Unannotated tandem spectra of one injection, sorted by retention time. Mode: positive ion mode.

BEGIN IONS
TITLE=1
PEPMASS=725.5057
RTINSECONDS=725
168.142 77
243.166 71
247.224 76
252.871 76
302.228 88
312.176 76
313.215 74
352.229 69
357.238 81
362.941 94
370.261 71
427.217 96
428.364 98
433.357 84
497.300 71
593.488 77
594.390 69
602.502 79
660.412 81
662.453 89
665.497 77
685.439 330
686.439 190
707.493 93
721.614 98
723.477 106
723.571 575
725.508 999
END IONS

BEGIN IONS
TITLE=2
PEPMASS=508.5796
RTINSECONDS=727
182.072 35
200.147 49
242.246 52
256.265 34
256.298 27
268.301 41
270.320 45
301.170 44
303.180 39
324.362 36
352.229 31
407.342 41
410.929 44
437.310 38
441.300 40
443.283 44
463.334 32
494.486 98
495.477 31
505.343 37
506.405 39
506.458 36
506.514 52
506.565 108
508.580 999
END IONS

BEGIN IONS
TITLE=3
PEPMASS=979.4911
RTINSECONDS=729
137.095 79
158.964 194
222.181 86
226.951 296
300.073 77
313.271 81
323.202 84
408.226 81
497.307 156
537.302 151
547.149 79
559.275 93
612.475 79
629.023 86
638.417 84
642.417 163
644.432 102
645.419 90
671.529 104
775.533 999
776.530 360
777.530 93
778.533 111
797.514 117
933.496 185
934.464 93
935.503 126
977.744 77
END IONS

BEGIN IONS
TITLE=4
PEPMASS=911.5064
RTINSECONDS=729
185.130 50
209.103 56
226.951 77
376.179 43
381.187 66
416.345 45
462.353 41
494.568 64
497.306 139
519.291 131
526.482 48
594.264 41
614.412 43
642.417 127
642.457 49
773.536 57
774.517 58
775.532 999
776.029 56
776.535 582
777.534 195
778.530 42
778.573 40
779.389 41
865.492 40
908.621 58
909.537 47
911.516 52
END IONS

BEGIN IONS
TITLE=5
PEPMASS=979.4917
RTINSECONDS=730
158.965 213
171.113 71
226.951 605
227.950 106
262.164 80
281.062 73
299.068 106
336.938 67
362.921 86
384.196 70
456.836 69
497.303 107
519.293 97
537.323 119
559.277 96
775.531 999
776.531 386
777.538 165
797.506 85
798.512 95
798.552 84
838.839 74
843.518 97
844.520 82
933.483 241
934.492 196
935.515 96
976.704 70
END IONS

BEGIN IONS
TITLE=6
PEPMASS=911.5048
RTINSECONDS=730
135.117 35
226.951 38
314.272 32
319.146 34
323.152 37
328.202 37
363.183 34
430.916 36
475.325 66
494.574 35
496.537 34
497.308 154
498.305 60
499.343 33
519.288 41
520.296 43
602.331 39
631.325 34
775.531 999
776.534 494
777.533 151
778.364 44
897.090 34
907.576 37
907.710 35
908.643 33
908.698 50
909.551 35
END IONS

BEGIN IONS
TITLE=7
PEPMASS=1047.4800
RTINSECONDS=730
109.098 78
118.975 73
134.117 75
158.961 107
226.952 175
227.950 75
294.932 148
353.205 73
392.310 78
461.403 73
494.569 92
497.297 128
519.293 100
532.219 77
537.333 87
559.299 117
642.407 97
643.399 83
721.522 73
775.528 999
776.532 489
776.840 82
777.541 193
797.502 93
799.509 78
982.365 107
1002.485 137
1042.822 100
END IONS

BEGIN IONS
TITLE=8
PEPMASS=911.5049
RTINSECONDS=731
146.118 34
246.099 47
248.158 38
332.198 34
362.923 50
404.282 33
475.333 54
494.560 33
497.307 177
498.342 43
519.292 47
520.290 94
559.258 35
559.829 39
633.443 34
642.409 43
644.448 40
645.415 33
773.529 63
775.529 999
775.708 53
776.537 559
777.531 121
778.526 46
887.459 34
907.615 42
907.675 35
909.544 41
END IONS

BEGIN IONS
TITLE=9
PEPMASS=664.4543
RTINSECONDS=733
142.939 85
158.968 102
352.233 150
378.247 88
378.332 77
383.136 190
384.138 159
406.282 83
411.316 88
438.224 132
439.203 292
440.205 88
441.209 134
475.407 79
495.264 390
496.274 197
504.003 97
510.564 77
552.327 146
597.490 79
600.493 141
601.494 97
607.384 83
661.448 107
662.444 174
662.501 111
662.539 116
664.454 999
END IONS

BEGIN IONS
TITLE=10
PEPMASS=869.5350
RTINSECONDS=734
137.098 49
154.091 49
226.952 106
422.958 48
430.919 57
497.304 128
498.909 100
545.315 73
566.898 60
592.266 72
593.267 250
594.278 118
598.430 52
634.885 60
745.586 52
749.706 53
800.078 58
801.547 999
802.550 616
803.544 96
823.525 51
824.541 51
825.530 62
866.532 52
866.588 65
867.564 97
867.655 53
869.544 53
END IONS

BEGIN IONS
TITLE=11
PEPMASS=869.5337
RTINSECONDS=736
200.144 45
201.015 48
205.128 41
209.168 47
226.951 117
301.212 57
346.308 48
388.837 42
395.004 46
430.905 55
497.312 153
533.252 44
545.303 78
566.890 55
593.273 84
702.874 49
716.469 48
801.548 999
802.414 44
802.552 398
803.551 88
804.548 52
823.526 58
824.532 49
830.274 67
832.285 54
866.534 89
867.797 64
END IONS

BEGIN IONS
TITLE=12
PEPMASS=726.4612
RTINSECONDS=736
685.436 999
686.439 448
687.441 123
688.442 25
END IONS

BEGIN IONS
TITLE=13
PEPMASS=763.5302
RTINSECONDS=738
142.940 87
158.974 88
176.143 88
227.953 92
243.080 102
244.099 90
250.228 90
257.117 151
362.931 96
428.372 87
429.393 87
490.859 150
495.265 92
497.314 205
507.285 142
510.304 98
566.920 104
632.415 151
661.325 110
663.456 126
685.433 167
686.456 138
727.534 134
746.021 120
747.478 114
757.984 94
761.534 124
763.530 999
END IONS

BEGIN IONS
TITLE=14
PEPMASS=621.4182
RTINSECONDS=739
147.116 243
177.129 270
256.017 265
279.147 221
291.114 238
291.213 232
306.875 270
311.295 345
329.657 319
340.358 448
364.289 248
366.197 232
369.236 227
379.196 588
380.195 227
398.894 297
438.010 238
440.325 227
498.384 248
520.444 243
537.887 270
604.429 270
605.423 243
615.592 270
618.410 308
619.414 351
619.544 238
621.409 999
END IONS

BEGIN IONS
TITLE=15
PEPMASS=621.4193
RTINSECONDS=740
142.938 156
146.113 131
154.032 116
196.166 125
216.923 114
254.281 114
308.320 114
340.359 196
352.820 139
379.186 213
381.179 116
447.281 119
466.527 139
523.427 125
523.599 128
524.493 116
526.496 116
583.475 270
602.416 150
603.418 119
604.427 116
605.445 128
605.550 145
618.416 142
618.492 136
618.530 196
619.405 148
621.427 999
END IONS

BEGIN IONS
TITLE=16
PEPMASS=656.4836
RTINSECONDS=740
147.092 70
158.965 98
178.021 75
226.945 53
240.196 72
303.069 89
322.340 60
345.253 69
352.230 81
356.249 84
377.241 67
420.233 65
586.477 57
588.494 999
589.500 312
590.499 84
591.507 57
593.384 110
600.355 82
610.477 120
653.105 99
653.416 113
653.473 67
653.563 50
654.458 96
656.484 67
END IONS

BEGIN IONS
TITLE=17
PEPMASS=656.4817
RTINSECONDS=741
122.098 48
123.886 38
226.947 76
302.221 41
344.245 52
353.909 50
363.131 41
380.213 45
401.260 39
404.271 40
461.203 37
477.319 52
530.775 48
558.556 43
576.482 41
588.496 999
588.694 38
589.503 259
590.501 124
591.488 73
610.477 112
618.419 49
620.918 39
652.456 41
653.418 70
653.523 42
653.915 43
654.582 38
END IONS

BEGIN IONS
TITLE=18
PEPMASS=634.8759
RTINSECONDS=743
140.961 67
158.964 427
159.967 94
226.951 800
278.243 65
282.212 89
354.396 77
362.928 836
363.924 192
365.159 82
372.260 70
379.195 178
380.216 72
430.913 999
431.926 108
432.929 65
498.907 113
501.312 67
567.931 69
598.425 87
599.097 77
602.889 70
631.401 70
631.519 87
631.562 67
631.957 67
632.342 67
632.433 416
END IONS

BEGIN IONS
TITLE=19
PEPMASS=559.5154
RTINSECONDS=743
95.082 86
158.964 73
226.961 90
282.292 95
298.269 82
386.232 80
388.850 67
420.876 71
422.202 84
422.886 63
446.953 67
480.516 75
492.448 67
502.958 75
511.569 67
524.853 75
538.518 113
543.362 92
556.532 178
557.144 86
557.512 67
557.527 80
557.546 166
559.515 999
END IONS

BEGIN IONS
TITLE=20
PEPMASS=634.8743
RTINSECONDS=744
117.072 106
126.946 78
157.125 72
158.963 285
159.967 78
182.967 90
226.951 999
227.958 114
283.265 96
329.212 84
335.213 84
336.281 88
362.926 514
377.160 96
392.086 98
430.916 606
433.009 76
480.524 82
498.900 106
559.472 82
566.900 82
569.383 155
598.391 78
600.286 94
614.541 72
631.443 90
632.426 578
632.563 130
END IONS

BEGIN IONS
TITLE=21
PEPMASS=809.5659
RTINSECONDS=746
100.111 96
145.092 89
146.117 999
147.120 91
149.104 172
226.953 123
227.022 114
245.095 109
301.232 125
320.873 114
350.213 103
351.214 107
352.232 98
384.212 91
411.361 91
433.187 98
434.248 98
543.283 94
553.345 134
596.427 91
603.367 96
678.525 96
702.869 127
730.606 125
730.661 96
739.578 91
790.497 129
807.621 138
END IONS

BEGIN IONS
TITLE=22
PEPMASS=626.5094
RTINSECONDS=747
118.089 41
155.143 39
216.923 34
226.954 85
248.120 47
278.177 36
332.253 35
341.360 43
352.895 37
360.276 36
362.945 46
366.179 36
392.938 41
413.179 44
480.311 41
551.436 40
558.482 41
561.347 45
562.347 38
584.518 44
605.436 44
606.458 40
623.482 39
624.465 49
624.538 50
624.626 40
624.896 35
626.510 999
END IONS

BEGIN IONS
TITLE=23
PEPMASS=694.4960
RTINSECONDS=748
109.100 80
142.943 81
148.990 72
158.187 78
216.919 78
226.951 92
227.952 76
277.169 81
293.203 72
338.287 90
341.697 83
355.236 67
362.384 99
362.926 103
422.872 69
430.919 90
438.318 72
558.481 72
596.503 71
626.512 999
627.515 371
628.514 125
633.448 72
648.489 182
649.493 177
664.469 83
691.463 156
691.761 83
END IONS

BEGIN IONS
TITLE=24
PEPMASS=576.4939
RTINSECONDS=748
134.108 61
165.149 79
226.954 65
351.330 61
354.224 61
369.240 74
375.172 61
510.566 70
533.029 82
557.736 65
571.375 67
573.393 82
573.475 96
573.525 112
574.397 79
574.475 110
574.638 63
576.496 999
END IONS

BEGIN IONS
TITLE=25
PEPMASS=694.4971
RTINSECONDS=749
163.035 76
166.045 78
221.141 94
226.950 121
254.157 83
286.824 76
346.282 85
352.230 118
402.272 76
420.888 104
425.192 76
426.182 69
434.888 71
466.536 83
490.881 83
559.486 80
572.513 85
623.422 92
626.510 999
627.516 468
628.478 118
648.493 104
649.513 75
691.465 217
691.787 83
691.842 73
692.475 140
692.574 75
END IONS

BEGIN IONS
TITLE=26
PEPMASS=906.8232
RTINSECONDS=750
226.951 999
227.961 352
242.926 114
294.937 168
362.926 410
421.139 108
430.914 360
431.919 147
498.907 121
566.883 229
575.269 112
576.329 104
607.295 145
626.507 138
632.434 155
634.877 559
650.458 104
661.301 121
702.861 270
703.891 121
770.853 365
771.842 125
775.532 242
836.430 106
838.829 104
839.482 196
903.566 194
904.567 350
END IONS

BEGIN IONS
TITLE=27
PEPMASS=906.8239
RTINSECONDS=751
226.951 999
243.946 86
250.137 76
294.941 99
362.922 102
430.907 176
432.927 106
441.314 77
466.537 77
494.566 146
498.907 128
519.314 76
520.238 76
565.347 82
566.885 134
576.269 74
626.493 111
634.869 161
635.869 74
702.864 176
738.466 74
770.845 111
839.489 91
840.476 74
903.539 101
903.609 102
903.742 77
904.550 97
END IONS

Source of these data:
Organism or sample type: Cyanobacteria
Instrument: maXis
Preparation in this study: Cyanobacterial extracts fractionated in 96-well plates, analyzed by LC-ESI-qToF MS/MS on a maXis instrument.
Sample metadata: method: LC-ESI-qToF MS/MS, maXis
Project: Cyanobacteria
Repository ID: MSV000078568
